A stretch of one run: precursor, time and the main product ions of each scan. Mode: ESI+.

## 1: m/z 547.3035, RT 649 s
BEGIN PEAKS
121.0286 : 5
163.1508 : 7
213.0609 : 5
217.0443 : 6
227.0737 : 7
385.1581 : 25
386.1694 : 11
545.3215 : 6
545.4391 : 5
547.3045 : 100
END PEAKS

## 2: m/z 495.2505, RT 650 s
BEGIN PEAKS
142.0755 : 9
251.0692 : 21
252.1715 : 8
265.0850 : 45
267.0960 : 10
335.1280 : 23
338.0998 : 8
349.1636 : 9
493.3593 : 20
495.2542 : 100
END PEAKS

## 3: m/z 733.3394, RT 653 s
BEGIN PEAKS
161.1371 : 9
215.0349 : 11
257.0792 : 44
271.0929 : 18
306.2767 : 9
313.1437 : 100
314.1488 : 18
381.2064 : 49
382.2074 : 9
733.3395 : 51
END PEAKS

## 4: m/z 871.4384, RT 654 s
BEGIN PEAKS
265.0826 : 35
291.0987 : 83
439.1193 : 42
440.1192 : 18
459.2155 : 41
460.2224 : 19
508.1849 : 100
509.1886 : 31
537.1902 : 18
619.2717 : 24
END PEAKS

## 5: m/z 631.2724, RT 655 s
BEGIN PEAKS
121.1039 : 6
227.0307 : 71
265.0913 : 6
297.0730 : 6
301.0467 : 7
397.2579 : 5
611.4747 : 7
629.3079 : 7
629.4482 : 11
631.2751 : 100
END PEAKS

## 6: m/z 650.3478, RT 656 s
BEGIN PEAKS
121.0276 : 56
121.0664 : 32
149.0602 : 29
150.0548 : 49
189.0553 : 43
322.2167 : 41
366.1681 : 41
368.1878 : 50
510.3047 : 33
528.3112 : 100
END PEAKS

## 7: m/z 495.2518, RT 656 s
BEGIN PEAKS
97.0626 : 19
123.0394 : 13
251.0679 : 34
265.0865 : 98
267.0969 : 19
284.0598 : 24
335.1283 : 40
336.1308 : 17
493.1604 : 15
495.2472 : 100
END PEAKS

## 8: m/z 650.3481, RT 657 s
BEGIN PEAKS
121.0282 : 100
121.0644 : 48
150.0544 : 85
152.0727 : 57
161.1351 : 58
203.0727 : 44
366.1740 : 56
510.3041 : 42
528.3175 : 70
529.3238 : 44
END PEAKS

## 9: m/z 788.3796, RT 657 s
BEGIN PEAKS
134.0596 : 90
152.0718 : 7
187.0757 : 15
189.0555 : 11
218.1182 : 27
243.1038 : 9
335.2575 : 9
396.2483 : 6
546.2772 : 8
788.3812 : 100
END PEAKS

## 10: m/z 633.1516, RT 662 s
BEGIN PEAKS
252.1756 : 7
310.1064 : 18
338.1028 : 30
340.1166 : 7
373.1022 : 10
587.2633 : 7
589.2678 : 19
590.2753 : 18
631.4448 : 12
633.1525 : 100
END PEAKS

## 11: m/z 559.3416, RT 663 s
BEGIN PEAKS
125.0568 : 5
255.0992 : 6
257.0747 : 7
325.1435 : 17
327.2318 : 6
339.1595 : 6
353.2086 : 6
381.2054 : 100
382.2120 : 39
383.2146 : 8
END PEAKS

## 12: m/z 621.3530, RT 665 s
BEGIN PEAKS
121.0269 : 9
123.0428 : 5
150.0520 : 5
459.2139 : 18
480.2901 : 5
602.3204 : 5
618.4874 : 5
619.2913 : 5
619.4508 : 5
621.3534 : 100
END PEAKS

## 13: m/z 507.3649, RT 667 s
BEGIN PEAKS
183.0825 : 14
195.1010 : 16
251.0753 : 16
265.0821 : 37
266.0824 : 15
281.0770 : 32
282.0826 : 12
299.0804 : 12
467.3551 : 12
507.3698 : 100
END PEAKS

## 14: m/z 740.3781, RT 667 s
BEGIN PEAKS
85.0646 : 19
169.1222 : 54
203.0698 : 71
304.2627 : 39
306.2789 : 39
335.2591 : 17
337.2736 : 21
496.3061 : 94
497.3129 : 26
740.3777 : 100
END PEAKS

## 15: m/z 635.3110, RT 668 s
BEGIN PEAKS
252.1722 : 38
310.0686 : 18
310.1053 : 69
311.1076 : 14
338.1008 : 100
339.1079 : 16
589.2698 : 52
590.2718 : 20
633.4841 : 31
635.3102 : 96
END PEAKS

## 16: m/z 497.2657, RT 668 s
BEGIN PEAKS
161.0964 : 3
169.1216 : 3
191.1043 : 2
251.0685 : 3
265.0806 : 4
267.0866 : 3
285.1143 : 3
495.3062 : 7
495.3470 : 3
497.2655 : 100
END PEAKS

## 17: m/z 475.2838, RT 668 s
BEGIN PEAKS
185.0648 : 9
203.1052 : 7
245.1192 : 9
251.0694 : 30
259.0960 : 27
313.1430 : 80
314.1498 : 11
421.2325 : 10
472.2722 : 11
475.2832 : 100
END PEAKS

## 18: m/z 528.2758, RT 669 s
BEGIN PEAKS
121.0278 : 12
134.0599 : 86
135.0628 : 16
216.1057 : 5
218.1191 : 100
219.1274 : 9
311.1626 : 8
525.2719 : 5
525.3950 : 6
525.4545 : 5
END PEAKS

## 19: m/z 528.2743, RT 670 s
BEGIN PEAKS
116.0504 : 5
121.0273 : 9
134.0594 : 80
135.0610 : 11
151.0718 : 3
218.1185 : 100
219.1194 : 10
525.3116 : 4
525.3909 : 4
525.4283 : 4
END PEAKS

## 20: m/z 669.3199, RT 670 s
BEGIN PEAKS
229.0859 : 22
265.0871 : 15
345.2409 : 56
346.2456 : 7
427.2257 : 27
428.2953 : 14
666.5372 : 7
667.3430 : 7
667.4445 : 13
669.3186 : 100
END PEAKS

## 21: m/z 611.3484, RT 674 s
BEGIN PEAKS
121.0284 : 24
161.1310 : 16
425.1830 : 20
439.2017 : 31
440.2066 : 19
457.2111 : 19
525.2766 : 37
593.3404 : 100
594.3411 : 49
611.3480 : 61
END PEAKS

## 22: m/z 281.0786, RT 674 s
BEGIN PEAKS
83.0858 : 12
85.0983 : 12
97.1008 : 13
137.0643 : 11
149.1317 : 11
163.0799 : 15
219.1329 : 12
232.1702 : 15
277.9151 : 14
281.0786 : 100
END PEAKS

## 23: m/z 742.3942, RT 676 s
BEGIN PEAKS
148.9953 : 40
166.0473 : 39
203.0707 : 100
305.2631 : 36
306.2816 : 38
335.1214 : 45
337.2731 : 46
403.1877 : 76
496.3151 : 38
742.3938 : 59
END PEAKS

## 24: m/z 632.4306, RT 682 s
BEGIN PEAKS
81.0710 : 43
166.0503 : 78
197.0832 : 34
396.2549 : 99
397.2589 : 62
403.1895 : 39
611.4611 : 38
629.4625 : 54
630.4772 : 49
632.4339 : 100
END PEAKS

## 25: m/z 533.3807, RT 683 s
BEGIN PEAKS
121.0269 : 45
150.0598 : 12
166.0481 : 64
221.1148 : 8
276.0988 : 25
282.2821 : 19
313.2694 : 11
396.2541 : 8
531.4003 : 20
533.3846 : 100
END PEAKS

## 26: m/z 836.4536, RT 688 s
BEGIN PEAKS
121.0277 : 21
155.0873 : 18
166.0502 : 74
173.0969 : 55
189.0549 : 46
269.1174 : 82
396.2560 : 100
397.2570 : 34
441.2076 : 43
442.2084 : 16
END PEAKS

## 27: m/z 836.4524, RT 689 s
BEGIN PEAKS
121.0273 : 23
155.0842 : 18
166.0493 : 48
173.0954 : 58
189.0535 : 50
269.1181 : 68
328.1911 : 20
396.2547 : 100
397.2557 : 32
441.2075 : 33
END PEAKS

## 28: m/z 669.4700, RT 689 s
BEGIN PEAKS
243.1686 : 4
244.0576 : 3
333.2054 : 25
334.1950 : 2
337.2719 : 3
345.2408 : 20
346.2449 : 6
389.2317 : 6
667.4847 : 3
669.4700 : 100
END PEAKS

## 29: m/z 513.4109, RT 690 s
BEGIN PEAKS
123.0410 : 4
159.1213 : 5
256.2678 : 6
259.0950 : 8
281.0648 : 4
283.2468 : 4
354.1344 : 7
511.2514 : 5
511.2926 : 4
513.4128 : 100
END PEAKS

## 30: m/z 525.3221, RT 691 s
BEGIN PEAKS
251.2022 : 1
265.0800 : 3
281.0777 : 2
369.2096 : 1
421.3054 : 1
522.5942 : 2
523.2440 : 2
523.3087 : 8
523.3820 : 2
525.3210 : 100
END PEAKS

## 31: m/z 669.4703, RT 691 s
BEGIN PEAKS
125.0567 : 10
243.1741 : 5
272.0553 : 16
333.1982 : 13
345.2367 : 33
346.2499 : 6
389.2287 : 5
429.2914 : 5
667.4537 : 11
669.4692 : 100
END PEAKS

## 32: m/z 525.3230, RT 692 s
BEGIN PEAKS
119.0847 : 1
175.0398 : 1
203.0725 : 1
265.0858 : 6
267.1068 : 1
522.5963 : 3
523.2607 : 1
523.3016 : 2
523.3779 : 1
525.3234 : 100
END PEAKS

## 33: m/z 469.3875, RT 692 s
BEGIN PEAKS
123.0412 : 12
149.1011 : 11
163.1476 : 7
172.9913 : 6
223.0946 : 9
243.0895 : 6
345.2450 : 7
428.2236 : 10
467.3541 : 10
469.3886 : 100
END PEAKS

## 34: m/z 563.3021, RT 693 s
BEGIN PEAKS
405.2063 : 13
406.2133 : 6
419.2234 : 10
433.2023 : 10
433.2400 : 6
435.2567 : 11
447.2202 : 14
507.2762 : 6
535.2703 : 12
563.3028 : 100
END PEAKS

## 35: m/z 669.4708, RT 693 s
BEGIN PEAKS
118.0751 : 17
229.0901 : 25
243.1765 : 16
272.0546 : 36
311.2925 : 15
345.2411 : 77
666.4423 : 19
667.3875 : 18
667.4716 : 25
669.4702 : 100
END PEAKS

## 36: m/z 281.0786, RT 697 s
BEGIN PEAKS
154.9992 : 6
162.0029 : 10
189.8993 : 9
194.0170 : 8
225.1507 : 12
241.0699 : 8
264.1656 : 7
265.2505 : 16
279.1517 : 9
281.0795 : 100
END PEAKS

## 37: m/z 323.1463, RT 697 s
BEGIN PEAKS
133.1024 : 9
183.0795 : 13
239.0708 : 29
241.0455 : 22
259.0950 : 13
270.0746 : 19
281.0882 : 15
282.0883 : 12
299.0829 : 15
323.1473 : 100
END PEAKS

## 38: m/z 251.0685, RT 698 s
BEGIN PEAKS
91.0577 : 13
123.0449 : 30
165.0870 : 12
178.9234 : 11
191.9685 : 17
195.0722 : 20
206.0707 : 12
217.8637 : 12
220.1141 : 12
251.0690 : 100
END PEAKS

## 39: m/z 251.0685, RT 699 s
BEGIN PEAKS
109.1019 : 8
164.0810 : 12
196.0709 : 10
251.0679 : 100
END PEAKS

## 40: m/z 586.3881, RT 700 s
BEGIN PEAKS
109.1031 : 17
135.1174 : 25
161.1307 : 15
217.0871 : 27
229.0850 : 17
262.1071 : 41
424.2527 : 100
425.2530 : 27
584.3757 : 16
586.3888 : 45
END PEAKS

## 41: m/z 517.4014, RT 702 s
BEGIN PEAKS
167.0621 : 5
181.0883 : 4
193.0848 : 4
197.0769 : 5
259.0959 : 12
307.0790 : 3
354.1485 : 5
355.1352 : 3
515.2455 : 10
517.4028 : 100
END PEAKS

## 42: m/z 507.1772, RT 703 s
BEGIN PEAKS
251.0659 : 36
265.0849 : 46
266.0934 : 22
269.0755 : 12
281.0795 : 63
282.0820 : 16
299.0908 : 21
505.3217 : 13
505.4041 : 21
507.1812 : 100
END PEAKS

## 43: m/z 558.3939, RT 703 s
BEGIN PEAKS
81.0697 : 9
105.0734 : 7
121.0285 : 18
161.1344 : 13
166.0484 : 34
167.0554 : 8
234.1193 : 6
396.2543 : 100
397.2542 : 25
558.3959 : 26
END PEAKS

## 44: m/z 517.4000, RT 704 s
BEGIN PEAKS
259.0980 : 5
260.1059 : 4
299.0605 : 5
339.1103 : 7
354.1339 : 4
378.6720 : 4
515.1641 : 4
515.3692 : 4
515.4062 : 4
517.3998 : 100
END PEAKS

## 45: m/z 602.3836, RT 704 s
BEGIN PEAKS
115.0752 : 39
121.0278 : 47
166.0510 : 31
233.0816 : 32
278.1004 : 24
280.1154 : 17
440.2446 : 100
441.2431 : 23
442.2560 : 43
602.3832 : 66
END PEAKS

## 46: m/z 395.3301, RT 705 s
BEGIN PEAKS
121.0362 : 39
157.1026 : 22
166.0508 : 22
211.1464 : 26
221.1130 : 28
251.1789 : 26
280.1558 : 21
377.3204 : 33
377.3833 : 22
395.3286 : 100
END PEAKS

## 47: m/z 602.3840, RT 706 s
BEGIN PEAKS
115.0737 : 25
121.0279 : 43
233.0797 : 36
278.1027 : 32
345.2420 : 25
440.2435 : 100
441.2453 : 29
442.2549 : 24
543.3749 : 26
602.3867 : 53
END PEAKS

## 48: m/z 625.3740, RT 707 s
BEGIN PEAKS
159.1152 : 1
197.1350 : 1
609.4580 : 1
621.4782 : 1
622.0312 : 2
622.3193 : 2
622.4786 : 3
623.3569 : 3
623.4571 : 1
625.3746 : 100
END PEAKS

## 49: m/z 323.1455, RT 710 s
BEGIN PEAKS
195.0806 : 11
219.1713 : 8
225.1438 : 11
239.0715 : 10
241.0524 : 11
253.0777 : 12
271.0883 : 10
281.0778 : 52
321.2021 : 9
323.1482 : 100
END PEAKS

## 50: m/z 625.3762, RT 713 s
BEGIN PEAKS
133.0994 : 9
136.1158 : 9
163.1567 : 8
339.2931 : 8
507.3669 : 8
547.4448 : 8
622.0218 : 16
622.4822 : 11
623.3079 : 10
625.3752 : 100
END PEAKS

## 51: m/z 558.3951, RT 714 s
BEGIN PEAKS
107.0851 : 6
121.0281 : 9
150.0558 : 12
163.1496 : 13
166.0502 : 83
167.0527 : 10
328.1921 : 6
396.2112 : 4
396.2554 : 100
397.2586 : 27
END PEAKS

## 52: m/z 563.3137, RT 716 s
BEGIN PEAKS
145.0281 : 9
177.0547 : 36
319.0957 : 8
334.1195 : 64
335.1228 : 55
336.1327 : 8
403.1903 : 98
404.1903 : 22
405.1986 : 9
563.3157 : 100
END PEAKS

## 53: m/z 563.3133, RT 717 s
BEGIN PEAKS
177.0562 : 24
319.0985 : 6
334.1175 : 51
335.1234 : 44
336.1164 : 6
352.1239 : 6
403.1903 : 69
404.1892 : 17
560.5146 : 6
563.3137 : 100
END PEAKS

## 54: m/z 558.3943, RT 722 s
BEGIN PEAKS
81.0686 : 38
121.0287 : 78
166.0469 : 37
179.0686 : 28
235.1282 : 24
328.1982 : 28
396.2514 : 100
397.2505 : 25
556.2797 : 34
558.4019 : 29
END PEAKS

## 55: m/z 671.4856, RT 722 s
BEGIN PEAKS
115.0877 : 19
125.0557 : 14
243.1737 : 14
333.2065 : 19
345.2405 : 14
346.2420 : 24
655.4932 : 20
669.3483 : 15
669.4641 : 24
671.4876 : 100
END PEAKS

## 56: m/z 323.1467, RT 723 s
BEGIN PEAKS
123.0402 : 9
213.0573 : 11
239.0692 : 19
241.0486 : 26
265.1028 : 13
269.0748 : 12
281.0754 : 41
294.0765 : 20
321.1728 : 14
323.1453 : 100
END PEAKS

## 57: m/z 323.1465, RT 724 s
BEGIN PEAKS
177.1596 : 9
185.8976 : 8
219.1775 : 9
225.0885 : 8
241.0480 : 11
243.0639 : 10
255.0652 : 12
281.0799 : 34
321.1335 : 9
323.1483 : 100
END PEAKS

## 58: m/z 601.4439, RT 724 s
BEGIN PEAKS
123.0439 : 11
161.1311 : 12
243.1773 : 13
259.0955 : 19
265.1067 : 9
275.1210 : 12
440.2487 : 14
599.3197 : 24
599.4795 : 12
601.4453 : 100
END PEAKS

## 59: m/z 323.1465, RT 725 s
BEGIN PEAKS
109.1016 : 23
193.0903 : 14
239.0678 : 18
253.0902 : 18
281.0781 : 74
282.0839 : 19
297.1165 : 17
299.0898 : 19
321.1294 : 23
323.1479 : 100
END PEAKS

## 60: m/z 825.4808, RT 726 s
BEGIN PEAKS
95.0840 : 2
265.0926 : 2
397.1839 : 2
821.5690 : 3
821.6217 : 3
822.6035 : 3
823.4116 : 3
823.4835 : 8
823.5385 : 4
825.4778 : 100
END PEAKS

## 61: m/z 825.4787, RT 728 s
BEGIN PEAKS
123.0423 : 2
217.1169 : 3
251.2039 : 4
269.2138 : 2
523.4421 : 3
822.5702 : 2
822.6272 : 3
823.4567 : 4
823.5916 : 3
825.4773 : 100
END PEAKS

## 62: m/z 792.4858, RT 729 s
BEGIN PEAKS
121.0282 : 66
147.1186 : 20
150.0513 : 9
166.0490 : 86
167.0537 : 7
234.1121 : 14
328.1899 : 18
396.2545 : 82
397.2649 : 13
792.4802 : 100
END PEAKS

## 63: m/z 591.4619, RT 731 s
BEGIN PEAKS
119.0841 : 10
183.0627 : 14
309.3286 : 12
310.3134 : 76
311.3180 : 12
337.2316 : 18
345.2448 : 11
589.4498 : 12
589.4904 : 11
591.4628 : 100
END PEAKS

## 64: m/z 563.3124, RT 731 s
BEGIN PEAKS
276.2801 : 3
278.2467 : 5
282.2808 : 4
310.3045 : 3
403.1871 : 48
404.1930 : 10
560.4720 : 3
561.4198 : 3
561.4896 : 3
563.3124 : 100
END PEAKS

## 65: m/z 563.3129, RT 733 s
BEGIN PEAKS
182.0839 : 1
276.2668 : 1
403.1879 : 50
404.1901 : 14
405.1965 : 2
546.4839 : 1
560.4543 : 2
563.3138 : 100
END PEAKS

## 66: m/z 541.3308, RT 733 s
BEGIN PEAKS
257.0791 : 4
281.0805 : 4
313.1402 : 4
325.1436 : 9
339.1586 : 9
353.2110 : 5
381.2060 : 100
382.2087 : 36
539.3220 : 4
541.3342 : 55
END PEAKS

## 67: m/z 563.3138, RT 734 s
BEGIN PEAKS
282.2767 : 4
403.1876 : 49
404.1945 : 14
405.1998 : 4
545.4716 : 3
560.4659 : 3
560.5063 : 3
561.2451 : 3
561.4645 : 6
563.3143 : 100
END PEAKS

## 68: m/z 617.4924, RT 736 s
BEGIN PEAKS
123.0424 : 13
157.1000 : 7
197.0790 : 7
353.1405 : 9
540.2597 : 8
597.4880 : 9
614.4678 : 16
615.4756 : 44
615.5832 : 100
617.4903 : 89
END PEAKS

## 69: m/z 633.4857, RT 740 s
BEGIN PEAKS
123.0425 : 15
557.4346 : 76
558.4436 : 26
575.4451 : 30
615.4902 : 23
631.1251 : 17
631.3720 : 16
631.4771 : 19
631.5271 : 26
633.4792 : 100
END PEAKS

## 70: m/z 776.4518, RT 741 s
BEGIN PEAKS
121.0292 : 10
150.0545 : 10
161.1315 : 9
166.0510 : 28
328.1912 : 14
335.2580 : 20
337.2758 : 9
396.2538 : 100
397.2554 : 21
615.4968 : 11
END PEAKS

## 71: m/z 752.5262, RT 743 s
BEGIN PEAKS
121.0278 : 70
135.1153 : 7
159.1195 : 9
166.0502 : 11
197.0783 : 7
213.1610 : 7
340.2698 : 7
396.2612 : 8
749.5062 : 10
752.5275 : 100
END PEAKS

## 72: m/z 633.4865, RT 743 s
BEGIN PEAKS
452.2927 : 25
507.3781 : 29
557.4326 : 54
558.4333 : 43
575.4414 : 26
630.4255 : 32
630.4733 : 100
631.3394 : 28
631.4858 : 71
633.4810 : 90
END PEAKS

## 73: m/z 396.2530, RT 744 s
BEGIN PEAKS
123.0421 : 45
125.1397 : 58
150.0529 : 54
166.0481 : 58
209.0771 : 44
284.1806 : 39
311.1497 : 39
328.1849 : 72
379.3424 : 37
396.2558 : 100
END PEAKS

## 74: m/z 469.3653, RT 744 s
BEGIN PEAKS
123.0426 : 13
187.0423 : 12
207.1002 : 12
209.0803 : 20
229.0851 : 24
243.0977 : 11
335.1803 : 9
467.2058 : 10
467.2476 : 11
469.3671 : 100
END PEAKS

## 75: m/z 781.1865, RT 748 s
BEGIN PEAKS
355.0662 : 6
356.0716 : 7
372.1060 : 8
431.0837 : 8
697.2720 : 8
777.4164 : 5
777.5403 : 5
778.4596 : 5
778.5916 : 6
781.1877 : 100
END PEAKS

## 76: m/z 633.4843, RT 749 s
BEGIN PEAKS
80.9472 : 17
137.0569 : 14
337.2726 : 16
574.4764 : 58
575.4402 : 15
575.4879 : 26
630.3266 : 19
631.3456 : 15
631.4952 : 34
633.4849 : 100
END PEAKS

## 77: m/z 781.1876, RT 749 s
BEGIN PEAKS
149.1370 : 12
163.1462 : 15
226.9485 : 15
278.1658 : 15
302.1756 : 13
446.1210 : 14
574.4919 : 13
697.2878 : 20
713.3151 : 24
781.1851 : 100
END PEAKS

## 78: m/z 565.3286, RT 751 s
BEGIN PEAKS
123.0409 : 25
224.0795 : 25
276.2730 : 27
283.2831 : 27
336.1230 : 54
337.1230 : 36
349.2112 : 26
563.2253 : 33
563.3124 : 53
565.3248 : 100
END PEAKS

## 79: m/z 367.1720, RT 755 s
BEGIN PEAKS
137.0543 : 81
179.0677 : 43
195.0972 : 58
223.0939 : 45
237.1058 : 76
304.7168 : 67
305.2128 : 65
305.7126 : 72
365.1739 : 65
367.1703 : 100
END PEAKS

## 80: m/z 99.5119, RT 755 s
BEGIN PEAKS
78.9980 : 24
81.0416 : 9
88.0048 : 18
97.0093 : 100
98.0060 : 12
END PEAKS

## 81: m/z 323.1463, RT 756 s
BEGIN PEAKS
133.1011 : 7
137.0575 : 11
195.0967 : 8
261.1464 : 7
281.0780 : 49
282.0822 : 14
299.0917 : 21
321.1617 : 8
321.1993 : 9
323.1454 : 100
END PEAKS

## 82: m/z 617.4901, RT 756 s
BEGIN PEAKS
205.1831 : 4
229.0884 : 3
365.2660 : 7
562.2886 : 5
597.5054 : 5
614.4515 : 9
615.3355 : 4
615.4407 : 10
615.5818 : 17
617.4927 : 100
END PEAKS

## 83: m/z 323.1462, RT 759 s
BEGIN PEAKS
185.0574 : 9
241.0492 : 7
255.0673 : 9
281.0780 : 31
282.0851 : 9
299.0861 : 9
300.0944 : 10
321.1345 : 7
321.1675 : 13
323.1481 : 100
END PEAKS

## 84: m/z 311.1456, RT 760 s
BEGIN PEAKS
137.0590 : 20
181.0827 : 23
213.0603 : 27
215.0751 : 22
237.1110 : 17
243.0706 : 25
257.0861 : 19
292.1800 : 18
309.1283 : 63
311.1420 : 100
END PEAKS

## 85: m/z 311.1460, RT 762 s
BEGIN PEAKS
123.0417 : 41
171.0459 : 35
181.0812 : 47
215.0337 : 41
237.1173 : 45
243.0654 : 42
253.1118 : 32
257.0807 : 61
309.1268 : 100
309.1725 : 77
END PEAKS

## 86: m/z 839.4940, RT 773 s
BEGIN PEAKS
121.0328 : 4
123.0403 : 6
209.0781 : 5
329.0251 : 11
331.0253 : 6
583.2548 : 52
584.2598 : 11
617.5096 : 12
837.4620 : 7
839.4998 : 100
END PEAKS

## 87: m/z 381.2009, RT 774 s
BEGIN PEAKS
123.0432 : 16
179.0708 : 14
215.0320 : 13
223.1015 : 14
229.0495 : 19
257.0799 : 20
313.1444 : 100
314.1472 : 19
379.1794 : 22
379.2152 : 27
END PEAKS

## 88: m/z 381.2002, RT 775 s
BEGIN PEAKS
93.0315 : 10
123.0419 : 18
205.0891 : 10
215.0418 : 9
237.1018 : 10
251.1269 : 10
257.0823 : 25
313.1449 : 100
379.1393 : 11
379.1738 : 44
END PEAKS

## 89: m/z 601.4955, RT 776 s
BEGIN PEAKS
121.0989 : 5
123.0435 : 8
197.1173 : 6
295.1455 : 5
345.2395 : 16
365.3504 : 5
396.2596 : 5
599.2624 : 7
599.3311 : 10
601.4949 : 100
END PEAKS

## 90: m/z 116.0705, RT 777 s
BEGIN PEAKS
102.3195 : 3
116.0708 : 100
END PEAKS

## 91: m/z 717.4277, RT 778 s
BEGIN PEAKS
148.9945 : 11
151.1115 : 12
441.2161 : 12
497.2793 : 79
498.2871 : 19
575.5053 : 10
576.5058 : 7
595.4715 : 24
715.3774 : 7
717.4286 : 100
END PEAKS

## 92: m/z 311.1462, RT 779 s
BEGIN PEAKS
93.0688 : 13
181.0895 : 24
182.0849 : 14
237.1096 : 14
243.0674 : 13
253.1413 : 15
257.0811 : 17
309.1303 : 68
309.1771 : 18
311.1429 : 100
END PEAKS

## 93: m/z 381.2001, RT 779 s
BEGIN PEAKS
181.0886 : 17
209.0765 : 22
215.0292 : 20
215.0723 : 19
257.0834 : 33
313.1469 : 100
314.1466 : 44
379.1652 : 32
379.2079 : 17
381.2042 : 30
END PEAKS

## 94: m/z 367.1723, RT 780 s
BEGIN PEAKS
123.0415 : 64
209.0777 : 30
210.0644 : 22
237.1121 : 100
249.1141 : 21
321.1684 : 21
365.1274 : 48
365.1537 : 40
365.1905 : 44
365.2327 : 31
END PEAKS

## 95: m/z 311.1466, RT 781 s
BEGIN PEAKS
123.0417 : 27
153.0530 : 21
179.0717 : 18
181.0808 : 21
237.1108 : 27
243.0632 : 24
257.0834 : 43
309.1310 : 53
309.1677 : 29
311.1509 : 100
END PEAKS

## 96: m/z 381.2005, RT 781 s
BEGIN PEAKS
123.0428 : 13
137.0569 : 8
257.0822 : 14
271.0924 : 9
272.1001 : 11
313.1440 : 100
314.1467 : 12
379.1469 : 12
379.1782 : 27
379.2532 : 14
END PEAKS

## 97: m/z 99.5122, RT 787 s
BEGIN PEAKS
78.9973 : 12
88.0031 : 53
88.9983 : 3
97.0085 : 100
END PEAKS

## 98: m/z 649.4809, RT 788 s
BEGIN PEAKS
195.1110 : 3
206.1248 : 4
329.1561 : 3
345.1497 : 3
435.2664 : 5
468.3578 : 9
469.3610 : 4
646.3247 : 4
647.5051 : 4
649.4793 : 100
END PEAKS

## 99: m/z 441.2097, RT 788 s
BEGIN PEAKS
99.0403 : 33
123.0386 : 45
137.0555 : 51
165.0499 : 29
223.0992 : 31
251.1284 : 37
253.1024 : 37
279.1640 : 31
439.2393 : 89
441.2049 : 100
END PEAKS

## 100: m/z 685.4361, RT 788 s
BEGIN PEAKS
123.0465 : 5
137.0559 : 6
181.0839 : 7
209.0625 : 6
221.0857 : 6
366.1648 : 5
518.0209 : 5
682.2980 : 5
683.3283 : 6
685.4338 : 100
END PEAKS

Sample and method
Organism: Citrus sinensis
MS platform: maXis 4G
Preparation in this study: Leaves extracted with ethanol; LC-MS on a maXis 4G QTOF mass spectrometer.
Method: maXis 4G LC-MS
Material: leaf
Extract: ethanol
Data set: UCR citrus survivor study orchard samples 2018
